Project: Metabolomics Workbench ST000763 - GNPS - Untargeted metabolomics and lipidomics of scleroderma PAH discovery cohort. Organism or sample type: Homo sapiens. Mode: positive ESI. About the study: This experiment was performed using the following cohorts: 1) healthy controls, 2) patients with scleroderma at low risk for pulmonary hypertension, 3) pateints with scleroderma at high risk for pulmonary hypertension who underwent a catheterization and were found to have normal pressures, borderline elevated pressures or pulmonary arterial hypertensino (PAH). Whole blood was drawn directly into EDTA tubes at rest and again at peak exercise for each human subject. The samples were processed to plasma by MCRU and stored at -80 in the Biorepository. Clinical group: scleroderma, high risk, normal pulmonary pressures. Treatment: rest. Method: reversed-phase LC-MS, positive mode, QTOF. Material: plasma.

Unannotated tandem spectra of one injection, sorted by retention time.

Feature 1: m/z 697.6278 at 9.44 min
peaks = {59.0630: 51, 229.1947: 12, 312.2191: 9, 369.3486: 54, 370.3609: 46, 581.5276: 10, 581.5576: 6, 582.5423: 194, 695.3796: 28, 697.6196: 1000}

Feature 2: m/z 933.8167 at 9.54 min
peaks = {59.0634: 524, 184.0760: 209, 605.5455: 170, 606.5540: 530, 631.4954: 265, 632.4898: 486, 633.5069: 193, 634.5034: 691, 796.6406: 260, 802.6876: 196, 851.6562: 179, 851.7057: 179, 874.6071: 318, 897.7375: 460, 898.7482: 583, 898.7874: 415, 916.7354: 1000}

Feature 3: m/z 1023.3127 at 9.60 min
peaks = {59.0680: 17, 821.6450: 26, 963.6019: 28, 1023.3027: 1000}

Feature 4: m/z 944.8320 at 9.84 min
peaks = {100.1129: 21, 203.1794: 31, 263.2366: 19, 269.2270: 38, 287.2366: 37, 293.2267: 31, 311.2365: 52, 337.2742: 119, 361.2760: 17, 597.4883: 175, 599.5046: 1000, 601.5175: 28, 621.4869: 28, 623.5051: 600, 625.5204: 61, 645.4917: 36, 647.5045: 512, 649.5195: 87, 673.5237: 19, 909.7394: 43, 927.7457: 389, 941.7523: 31}

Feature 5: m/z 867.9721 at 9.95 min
peaks = {88.1152: 219, 116.1049: 211, 116.1459: 764, 117.1038: 159, 282.1857: 82, 509.4553: 415, 523.4880: 224, 547.4685: 172, 549.4789: 230, 550.4901: 172, 552.4838: 115, 561.4884: 232, 563.8159: 58, 575.5000: 117, 579.5287: 581, 586.5927: 59, 587.5862: 119, 594.5319: 239, 832.7834: 212, 850.7051: 1000, 850.7828: 857}

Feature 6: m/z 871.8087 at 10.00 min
peaks = {243.2109: 75, 261.2214: 122, 262.2251: 59, 313.2743: 95, 337.2748: 76, 549.4896: 87, 550.4925: 146, 571.4736: 112, 572.4772: 209, 573.4890: 434, 574.4914: 697, 575.5035: 686, 576.5064: 1000, 577.5202: 117, 578.5232: 217, 597.4888: 479, 598.4916: 840, 599.5042: 120, 600.5069: 267, 602.5235: 82, 836.7228: 165, 854.7323: 946}

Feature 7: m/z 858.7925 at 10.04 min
peaks = {261.2213: 50, 263.2370: 39, 299.2581: 23, 317.2471: 14, 337.2740: 37, 339.2896: 30, 535.4701: 21, 559.4724: 339, 561.4870: 1000, 563.5035: 447, 571.4711: 38, 573.4877: 227, 575.5040: 97, 577.5205: 38, 585.4883: 222, 587.5024: 153, 589.5159: 27, 599.5029: 805, 601.5184: 269, 823.7179: 74, 841.7285: 517, 856.0067: 22}

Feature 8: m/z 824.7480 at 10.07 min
peaks = {521.4518: 13, 523.4663: 54, 524.4686: 67, 525.4783: 104, 526.4832: 95, 527.4857: 59, 547.4672: 28, 548.4756: 39, 549.4800: 89, 550.4822: 128, 551.4916: 88, 552.4917: 23, 553.5033: 22, 575.5004: 24, 576.5096: 24, 577.5123: 65, 578.5125: 114, 579.5175: 65, 580.5365: 14, 581.5279: 17, 606.5383: 21, 824.7535: 1000}

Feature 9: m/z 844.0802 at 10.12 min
peaks = {184.0720: 660, 544.5308: 852, 573.4738: 500, 577.5233: 501, 826.8074: 1000}

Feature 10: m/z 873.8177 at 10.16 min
peaks = {261.2211: 78, 262.2247: 34, 263.2365: 82, 264.2403: 40, 313.2735: 55, 314.2764: 32, 337.2729: 35, 550.4897: 37, 573.4860: 369, 574.4891: 513, 575.4999: 690, 576.5034: 920, 577.5167: 376, 578.5195: 463, 599.5003: 618, 600.5041: 859, 601.5193: 326, 602.5189: 357, 604.5352: 33, 838.7357: 176, 856.7438: 1000, 870.9811: 60}

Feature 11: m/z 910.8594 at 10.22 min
peaks = {203.1796: 44, 262.2525: 53, 269.2254: 56, 287.2363: 90, 327.2904: 51, 337.2746: 38, 339.2890: 42, 563.5023: 163, 577.5195: 66, 589.5192: 1000, 591.5329: 126, 611.5031: 158, 612.6049: 82, 613.5180: 193, 623.5032: 245, 625.5182: 115, 630.6169: 74, 637.5167: 68, 651.5374: 36, 828.7134: 82, 892.8485: 421, 893.7574: 332}

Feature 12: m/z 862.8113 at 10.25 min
peaks = {561.4868: 224, 562.4916: 664, 563.4961: 973, 564.5060: 717, 565.5108: 1000, 566.5248: 123, 567.5285: 104, 574.4898: 126, 575.4966: 274, 576.5056: 446, 577.5086: 515, 587.5035: 130, 588.5074: 496, 589.5114: 671, 590.5193: 110, 591.5250: 162, 601.5177: 115, 602.5197: 492, 603.5260: 718, 604.5366: 239, 605.5405: 282, 845.7515: 387}

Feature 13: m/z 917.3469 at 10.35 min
peaks = {610.8735: 13, 611.8806: 191, 612.8846: 1000, 613.8914: 762, 614.8970: 125, 914.4111: 20, 917.3450: 978}

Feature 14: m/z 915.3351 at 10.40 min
peaks = {609.8643: 43, 610.8725: 385, 611.8793: 415, 612.8853: 260, 613.8899: 94, 614.8934: 14, 896.8691: 12, 912.4039: 6, 915.3325: 1000}

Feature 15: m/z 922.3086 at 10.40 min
peaks = {577.5164: 9, 612.8802: 6, 614.8970: 11, 615.8969: 14, 616.9014: 20, 617.9028: 18, 633.8558: 7, 919.3475: 6, 922.3010: 1000}

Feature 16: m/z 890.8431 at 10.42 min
peaks = {265.2535: 19, 575.5031: 22, 576.5085: 65, 577.5113: 79, 589.5210: 284, 590.5249: 850, 591.5286: 1000, 592.5399: 437, 593.5421: 470, 601.5208: 129, 602.5247: 451, 603.5291: 582, 604.5411: 294, 605.5430: 326, 616.5383: 80, 617.5431: 108, 618.5561: 17, 619.5553: 22, 631.5601: 17, 855.7679: 29, 873.7837: 233, 887.9612: 27}

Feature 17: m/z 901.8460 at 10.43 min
peaks = {289.2541: 53, 339.2910: 81, 340.2953: 50, 551.5049: 111, 552.5091: 229, 575.5051: 67, 576.5099: 117, 577.5220: 323, 578.5242: 514, 599.5057: 242, 600.5090: 447, 601.5209: 656, 602.5237: 1000, 603.5364: 539, 604.5391: 860, 605.5532: 131, 606.5557: 266, 627.5370: 328, 628.5402: 644, 866.7719: 148, 884.7806: 814, 898.9216: 56}

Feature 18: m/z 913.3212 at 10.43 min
peaks = {264.2695: 71, 287.2354: 96, 327.2908: 57, 339.2895: 70, 565.5128: 52, 591.5355: 602, 592.5333: 153, 608.8587: 207, 609.8701: 182, 610.8752: 209, 611.8778: 156, 612.8914: 55, 613.5163: 116, 614.6265: 86, 625.5140: 126, 630.6244: 90, 894.8724: 360, 895.7787: 88, 895.8684: 65, 896.8045: 62, 905.7670: 244, 913.3260: 1000}

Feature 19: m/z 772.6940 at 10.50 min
peaks = {55.0569: 5, 83.0863: 18, 100.1131: 283, 184.0757: 18, 343.1945: 24, 344.1953: 10, 369.3359: 9, 772.6967: 1000}

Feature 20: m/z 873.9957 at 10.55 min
peaks = {265.2721: 50, 551.5075: 113, 573.4966: 141, 574.4918: 295, 574.5869: 55, 575.5063: 534, 576.5071: 1000, 576.6046: 54, 577.5201: 190, 578.5220: 145, 599.5045: 316, 600.5078: 699, 601.5184: 149, 602.5237: 208, 603.5374: 40, 616.6279: 39, 617.6371: 57, 758.5676: 65, 786.6014: 75, 856.7354: 383, 856.7721: 154, 856.8467: 175}

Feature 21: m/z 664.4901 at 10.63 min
peaks = {147.1178: 30, 149.1329: 15, 161.1315: 32, 175.1438: 17, 189.1639: 36, 193.1823: 23, 205.2006: 17, 215.1830: 20, 233.2281: 28, 243.2135: 15, 247.2361: 26, 259.2375: 12, 369.3517: 1000, 370.3687: 11, 495.2712: 22, 496.2760: 18, 552.3287: 51, 565.5605: 16, 608.3948: 39, 629.5378: 114, 647.5372: 17, 647.5633: 25}

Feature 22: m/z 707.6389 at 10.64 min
peaks = {59.0625: 227, 184.0759: 106, 648.5316: 19, 690.5974: 10, 707.6365: 1000}

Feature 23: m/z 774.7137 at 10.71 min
peaks = {55.0604: 7, 83.0883: 19, 100.1125: 235, 100.1337: 6, 184.0725: 68, 345.2142: 31, 346.2184: 40, 369.3601: 15, 774.7116: 1000}

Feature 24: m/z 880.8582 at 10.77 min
peaks = {551.5024: 275, 552.5049: 22, 577.5187: 168, 578.5213: 565, 579.5273: 784, 580.5378: 574, 581.5410: 586, 605.5502: 165, 606.5540: 592, 607.5601: 1000, 609.5670: 18, 863.7920: 29}

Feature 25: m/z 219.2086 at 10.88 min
peaks = {54.9869: 25, 54.9949: 24, 71.9529: 16, 79.0531: 16, 93.0724: 27, 98.9764: 1000, 99.9837: 35, 107.0868: 29, 118.0887: 15, 118.1217: 20, 121.1015: 53, 131.0820: 21, 135.1193: 43, 149.1271: 40, 158.9986: 132, 159.0081: 23, 159.0335: 356, 161.1270: 18, 163.1394: 53, 200.9294: 26, 202.1156: 59, 203.1441: 146}

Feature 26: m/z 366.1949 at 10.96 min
peaks = {88.0759: 34, 88.1142: 447, 100.1149: 20, 102.1286: 18, 201.0462: 93, 204.9789: 13, 279.0919: 1000, 279.2059: 23, 283.1734: 61, 293.2006: 31, 296.9160: 23, 366.1970: 250}

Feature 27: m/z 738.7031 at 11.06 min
peaks = {55.0589: 16, 88.0775: 65, 88.1134: 34, 100.1122: 225, 161.1385: 11, 175.1459: 12, 180.9982: 19, 215.1832: 10, 309.1883: 23, 369.3558: 84, 370.3560: 73, 432.2921: 9, 433.2779: 41, 439.3830: 14, 580.5406: 217, 623.5064: 11, 678.5242: 23, 685.5645: 11, 703.5394: 17, 703.5736: 190, 721.4702: 12, 738.6996: 1000}

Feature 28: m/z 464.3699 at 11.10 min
peaks = {74.0981: 787, 88.1138: 64, 102.1260: 14, 116.1427: 10, 149.0213: 22, 207.0303: 23, 261.1357: 19, 338.2143: 11, 342.0160: 19, 343.0170: 32, 362.2231: 11, 377.2274: 12, 377.2526: 11, 381.2084: 12, 429.0755: 18, 431.0585: 9, 431.0893: 35, 446.3774: 9, 447.1056: 35, 447.1270: 36, 447.3461: 23, 464.3734: 1000}

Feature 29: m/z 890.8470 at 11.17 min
peaks = {547.4763: 17, 561.5219: 10, 575.5078: 49, 577.5108: 17, 589.5464: 30, 589.5665: 9, 591.5359: 136, 591.5706: 91, 593.5859: 323, 603.5352: 96, 605.5505: 11, 617.5380: 7, 617.5867: 293, 619.5999: 39, 645.6198: 113, 673.6483: 23, 789.6133: 15, 808.5953: 14, 873.8238: 57, 873.8743: 14, 873.9375: 7, 890.8349: 1000}

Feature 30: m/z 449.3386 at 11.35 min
peaks = {59.0632: 437, 84.0798: 15, 88.1148: 30, 89.1152: 18, 100.1128: 11, 102.1296: 20, 284.9907: 21, 328.9550: 45, 348.2417: 19, 349.1737: 14, 350.3392: 99, 354.9429: 16, 366.1784: 40, 366.2153: 10, 366.2537: 10, 368.3466: 24, 371.3051: 10, 371.9637: 19, 389.1378: 12, 391.2044: 10, 407.1910: 28, 449.3416: 1000}

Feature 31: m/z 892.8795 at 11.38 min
peaks = {323.0974: 41, 369.3503: 31, 521.4583: 24, 549.4816: 72, 563.5359: 32, 565.5587: 33, 575.3811: 84, 577.5131: 114, 591.5707: 129, 593.5876: 861, 605.5460: 89, 612.6088: 39, 619.6021: 1000, 621.6204: 213, 647.6335: 304, 675.6585: 31, 799.6243: 27, 827.6663: 280, 857.7145: 334, 875.7195: 88, 875.8020: 28, 875.8459: 208}

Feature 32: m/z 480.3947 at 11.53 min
peaks = {88.0770: 35, 88.1131: 715, 89.0790: 12, 89.1171: 263, 90.1191: 32, 102.1284: 12, 167.9988: 12, 281.0528: 19, 372.9771: 57, 379.2308: 18, 381.2210: 26, 393.2079: 12, 393.2275: 14, 393.2560: 11, 397.2191: 25, 414.2577: 14, 420.1952: 11, 420.3136: 11, 445.3339: 18, 445.3670: 43, 463.3781: 52, 480.3955: 1000}

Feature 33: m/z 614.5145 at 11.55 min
peaks = {83.0861: 6, 100.1129: 194, 252.9841: 14, 266.9999: 12, 281.0132: 36, 295.0272: 21, 309.0395: 7, 313.2721: 10, 415.2606: 6, 482.3197: 6, 489.0525: 8, 521.2610: 10, 549.3359: 8, 554.1888: 5, 554.3435: 11, 563.3464: 60, 579.3759: 66, 579.5305: 23, 597.3781: 12, 597.3959: 7, 597.4630: 17, 614.5163: 1000}

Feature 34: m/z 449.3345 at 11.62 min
peaks = {59.0632: 1000, 84.0822: 16, 88.1135: 42, 100.1102: 15, 102.1281: 22, 284.9696: 16, 350.3443: 210, 362.2144: 54, 366.1726: 32, 366.1893: 23, 366.2169: 59, 379.9054: 15, 389.0101: 26, 389.2356: 15, 414.2959: 15}

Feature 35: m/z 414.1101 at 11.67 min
peaks = {74.0971: 15, 88.0767: 76, 88.1131: 1000, 100.1128: 44, 102.1277: 169, 189.0128: 14, 267.1238: 22, 285.1305: 17, 301.1417: 46, 302.1461: 75, 309.9484: 16, 336.9069: 14, 353.9375: 44, 378.9190: 158, 396.9277: 24, 397.2100: 15, 414.1129: 341}

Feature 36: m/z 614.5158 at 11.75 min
peaks = {83.0870: 9, 100.1126: 203, 252.9844: 8, 266.9985: 15, 281.0151: 49, 295.0295: 16, 309.0470: 11, 521.2680: 5, 549.3306: 17, 551.3027: 15, 563.3447: 58, 579.3752: 66, 579.5285: 14, 597.3845: 22, 597.4548: 21, 614.5160: 1000}

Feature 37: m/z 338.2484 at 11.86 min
peaks = {83.0869: 51, 84.0829: 73, 88.1125: 224, 100.1130: 460, 127.0881: 38, 153.0285: 39, 167.0816: 49, 170.0891: 37, 195.0757: 48, 209.1237: 60, 212.1469: 46, 236.1403: 58, 237.1235: 56, 237.1454: 60, 239.1424: 267, 254.1896: 76, 255.1379: 119, 277.9510: 49, 279.0922: 56, 296.1978: 119, 321.2572: 57, 338.2506: 1000}

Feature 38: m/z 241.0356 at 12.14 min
peaks = {85.0398: 28, 86.0429: 15, 98.9757: 204, 116.1438: 14, 121.9664: 23, 127.0862: 51, 128.0895: 63, 140.0018: 123, 158.9965: 26, 159.0326: 42, 180.9785: 1000, 181.0196: 63, 181.9803: 15, 196.9653: 44, 199.1070: 20, 199.1416: 20, 200.0253: 18, 200.0597: 29, 213.9929: 39, 222.9060: 25, 223.9767: 52, 241.0368: 59}

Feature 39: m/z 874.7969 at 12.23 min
peaks = {263.2360: 6, 575.5040: 239, 576.5060: 9, 577.5198: 207, 601.5191: 252, 603.5325: 28, 787.6050: 8, 857.7587: 34, 874.7855: 1000}

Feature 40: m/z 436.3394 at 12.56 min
peaks = {71.0891: 20, 84.0827: 20, 88.1131: 85, 100.1123: 42, 102.1269: 18, 113.1326: 25, 149.0230: 469, 167.0315: 95, 213.9363: 14, 261.1479: 24, 271.9708: 37, 275.1586: 16, 279.1581: 86, 293.1683: 13, 349.1791: 29, 349.2243: 38, 353.1785: 29, 353.2066: 80, 376.0764: 23, 391.2842: 541, 419.3181: 95, 436.3418: 1000}

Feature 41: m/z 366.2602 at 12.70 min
peaks = {84.0816: 15, 88.0769: 28, 88.1121: 745, 100.1121: 24, 181.0644: 18, 201.0459: 99, 223.1080: 48, 263.0205: 15, 265.1285: 12, 279.0932: 1000, 279.1803: 20, 282.1821: 38, 283.1736: 17, 296.9171: 11, 324.1946: 28, 331.2546: 41, 331.9523: 12, 349.2639: 13, 349.2903: 12, 366.2635: 261}

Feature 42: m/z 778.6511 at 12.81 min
peaks = {116.1432: 60, 193.0161: 22, 209.0126: 11, 221.0490: 126, 237.0439: 20, 461.2923: 47, 473.3310: 202, 489.3249: 21, 491.3412: 21, 579.5275: 9, 595.4703: 13, 701.5471: 7, 701.5850: 9, 713.5719: 24, 719.4651: 15, 725.6127: 74, 731.5856: 16, 743.6232: 680, 760.6580: 17, 761.6339: 73, 778.6588: 1000}

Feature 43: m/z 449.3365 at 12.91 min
peaks = {59.0632: 430, 88.1123: 13, 100.1125: 7, 102.1296: 8, 344.9363: 5, 350.2319: 9, 350.3425: 88, 362.2145: 6, 366.1728: 8, 366.2184: 18, 388.9593: 6, 389.1542: 6, 407.1870: 9, 449.3404: 1000}

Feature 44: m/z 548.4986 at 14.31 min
peaks = {88.1131: 32, 102.1289: 16, 107.0499: 162, 121.0653: 11, 149.0596: 387, 163.1115: 55, 167.0704: 192, 205.1233: 42, 219.1751: 37, 419.3518: 845, 461.2748: 15, 465.2407: 15, 475.4141: 994, 488.2271: 16, 489.2559: 33, 513.4255: 16, 531.4139: 10, 531.4750: 154, 548.5035: 1000}

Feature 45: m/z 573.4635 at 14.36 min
peaks = {59.0628: 190, 261.1099: 14, 437.2016: 8, 455.2236: 29, 490.2621: 11, 513.1893: 51, 573.4660: 1000}

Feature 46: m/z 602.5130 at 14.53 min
peaks = {88.0769: 372, 88.1134: 1000, 525.2241: 74, 537.2422: 26, 537.2649: 26, 555.2747: 23}

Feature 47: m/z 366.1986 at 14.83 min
peaks = {84.0821: 10, 88.0766: 22, 88.1132: 475, 100.1124: 17, 181.0638: 20, 201.0455: 95, 223.0739: 11, 223.1068: 42, 265.1611: 13, 279.0929: 1000, 279.1828: 14, 282.1818: 34, 283.1410: 15, 283.1814: 13, 324.1871: 18, 331.2560: 34, 366.1989: 364}

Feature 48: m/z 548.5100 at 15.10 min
peaks = {88.1129: 26, 100.1123: 14, 102.1287: 13, 107.0492: 147, 149.0598: 350, 163.1119: 45, 167.0698: 196, 205.1232: 33, 219.1735: 21, 419.3526: 838, 475.4154: 1000, 489.2568: 28, 531.4182: 22, 531.4794: 158, 548.5050: 892}

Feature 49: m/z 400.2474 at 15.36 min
peaks = {74.0987: 54, 88.0768: 140, 88.1131: 1000, 100.1126: 26, 102.1282: 15, 271.1551: 30, 295.9276: 11, 339.9707: 52, 341.1778: 14, 382.3202: 26, 383.2326: 15, 383.2762: 40, 400.2490: 586}

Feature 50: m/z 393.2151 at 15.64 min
peaks = {71.0871: 44, 100.1123: 59, 149.0232: 792, 150.0264: 749, 151.0276: 463, 167.0334: 82, 168.0369: 93, 169.0392: 69, 262.1500: 35, 272.9462: 47, 280.1645: 51, 281.1638: 80, 287.8955: 31, 297.9167: 96, 310.1505: 60, 310.1851: 42, 315.0110: 50, 315.9265: 76, 332.9529: 98, 333.0218: 89, 351.2057: 31, 393.2096: 1000}

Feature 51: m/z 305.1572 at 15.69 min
peaks = {59.0633: 15, 64.9787: 14, 88.1143: 27, 98.9740: 11, 113.0607: 36, 114.0634: 31, 128.9538: 12, 142.9675: 20, 158.0105: 11, 179.0555: 14, 184.9711: 36, 185.0106: 17, 222.1253: 17, 222.1635: 11, 222.9673: 57, 244.9663: 11, 245.0247: 30, 245.0746: 12, 263.1518: 36, 263.9865: 14, 288.1471: 55, 305.1573: 1000}

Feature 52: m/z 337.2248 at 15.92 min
peaks = {59.0639: 36, 84.0826: 73, 88.1139: 36, 100.1136: 49, 104.9930: 28, 186.9942: 37, 194.0936: 34, 216.9491: 74, 218.9482: 31, 236.1392: 88, 238.1554: 82, 250.2266: 39, 254.1085: 24, 254.1507: 144, 254.9830: 38, 255.0471: 31, 276.8987: 44, 276.9543: 42, 279.0923: 99, 295.1411: 28, 295.2131: 50, 337.2264: 1000}

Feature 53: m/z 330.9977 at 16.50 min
peaks = {88.1142: 113, 91.0552: 336, 92.0588: 170, 98.9847: 813, 100.1140: 25, 104.9917: 99, 128.9524: 33, 149.0232: 411, 150.0262: 310, 174.9918: 240, 176.9903: 381, 205.0854: 118, 206.0903: 169, 211.0266: 52, 234.9017: 26, 248.9656: 150, 252.9973: 355, 254.9930: 148, 262.9818: 256, 270.9591: 49, 314.1471: 825, 331.0019: 1000}

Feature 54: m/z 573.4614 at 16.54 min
peaks = {59.0633: 211, 413.2687: 7, 414.2604: 7, 453.2108: 8, 455.2232: 16, 490.2798: 13, 513.1740: 19, 513.1956: 15, 513.2422: 8, 522.2972: 11, 538.3254: 8, 573.4664: 1000}

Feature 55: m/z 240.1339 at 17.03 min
peaks = {84.0819: 39, 85.0409: 279, 88.1133: 15, 127.0868: 601, 139.0849: 22, 149.0228: 45, 153.1024: 29, 155.1172: 18, 156.0761: 16, 157.0589: 15, 157.1335: 16, 164.0781: 16, 179.9848: 14, 180.9784: 153, 181.1010: 19, 195.1237: 25, 198.0882: 70, 198.1236: 60, 198.1587: 24, 223.1183: 25, 223.1469: 18, 240.1350: 1000}

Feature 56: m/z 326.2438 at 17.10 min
peaks = {59.0524: 30, 84.0829: 28, 88.0772: 69, 88.1132: 1000, 89.1168: 47, 100.1131: 88, 102.1288: 31, 107.9659: 52, 181.0150: 55, 197.1207: 46, 223.9782: 32, 225.0923: 30, 239.1458: 114, 265.9560: 57, 265.9886: 107, 266.1487: 47, 266.9810: 47, 267.1823: 41, 284.1957: 57, 309.2257: 206, 309.2711: 48, 326.2460: 974}

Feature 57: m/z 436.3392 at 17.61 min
peaks = {71.0882: 19, 84.0833: 18, 88.1133: 82, 100.1146: 35, 102.1287: 22, 113.1314: 15, 149.0229: 426, 167.0343: 66, 213.9319: 19, 261.1477: 32, 263.0533: 37, 271.9742: 59, 279.1593: 64, 348.0331: 21, 349.1827: 17, 349.2291: 23, 353.1791: 29, 353.2056: 86, 375.9561: 15, 391.2837: 511, 419.3106: 85, 436.3413: 1000}

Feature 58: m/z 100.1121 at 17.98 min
peaks = {53.0427: 42, 55.0580: 1000, 83.0879: 687, 100.1147: 512}

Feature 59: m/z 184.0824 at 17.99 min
peaks = {55.0592: 39, 59.0660: 154, 82.9986: 1000, 84.0839: 312, 85.0387: 49, 88.1101: 49, 100.0495: 105, 100.1136: 84, 101.0101: 572, 101.1077: 701, 111.0054: 92, 124.0240: 653, 125.1057: 106, 127.0900: 48, 142.0453: 38, 142.0549: 42, 142.0880: 75, 142.1003: 134, 143.0150: 50, 143.0573: 407, 166.1353: 82, 184.0827: 427}

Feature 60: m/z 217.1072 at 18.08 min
peaks = {54.9874: 55, 88.0724: 47, 97.9903: 64, 98.9751: 545, 100.1100: 31, 111.0439: 38, 114.9183: 46, 118.0855: 204, 134.9851: 34, 143.0748: 26, 155.0702: 138, 157.0164: 146, 157.0316: 45, 158.0147: 175, 158.9404: 27, 158.9987: 73, 173.0869: 47, 175.1121: 29, 175.9864: 38, 199.1060: 81, 199.1311: 31, 217.1043: 1000}

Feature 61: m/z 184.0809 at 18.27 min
peaks = {55.0586: 25, 58.0714: 37, 59.0649: 91, 82.9987: 1000, 84.0821: 205, 88.0777: 23, 100.1117: 18, 101.0090: 411, 101.0692: 32, 101.1091: 436, 101.9488: 43, 111.0044: 55, 115.0877: 20, 124.0247: 830, 125.1109: 38, 142.0436: 22, 142.0978: 133, 142.9390: 29, 142.9812: 37, 143.0198: 73, 143.0551: 633, 184.0836: 451}

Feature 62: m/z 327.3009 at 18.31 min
peaks = {77.0417: 66, 83.0870: 54, 88.0775: 45, 88.1124: 93, 98.9849: 1000, 100.1131: 476, 152.0609: 220, 153.0693: 127, 155.0820: 55, 168.0559: 72, 174.9904: 598, 215.0253: 345, 228.0919: 75, 228.1967: 77, 229.1020: 53, 233.0377: 136, 251.0004: 537, 251.0485: 200, 267.0004: 47, 267.1570: 56, 310.2518: 56, 327.2973: 599}

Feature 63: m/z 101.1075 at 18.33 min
peaks = {54.0458: 40, 55.0572: 435, 56.0604: 800, 56.9710: 18, 59.0630: 534, 59.0869: 22, 60.0472: 32, 83.0862: 81, 84.0900: 1000}

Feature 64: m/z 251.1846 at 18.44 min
peaks = {59.0611: 40, 98.9872: 68, 101.1163: 42, 112.9233: 37, 117.0905: 56, 121.0283: 71, 124.0895: 49, 149.0231: 1000, 149.0617: 43, 150.0686: 43, 167.0558: 48, 167.1300: 50, 168.1174: 65, 168.1496: 50, 177.0532: 192, 205.0868: 54, 209.0826: 45, 209.1330: 86, 209.1836: 56, 233.1200: 63, 233.1870: 45, 251.1874: 532}

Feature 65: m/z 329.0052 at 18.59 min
peaks = {59.0646: 40, 80.9751: 35, 88.1143: 31, 98.9845: 1000, 100.1136: 47, 162.9308: 27, 165.0185: 20, 165.0394: 16, 174.9903: 427, 176.9898: 236, 180.9773: 17, 181.0544: 19, 246.0912: 17, 250.9988: 193, 252.9985: 395, 269.1869: 40, 270.1447: 61, 284.1581: 24, 311.2073: 23, 312.1518: 59, 312.1962: 28, 329.0065: 930}
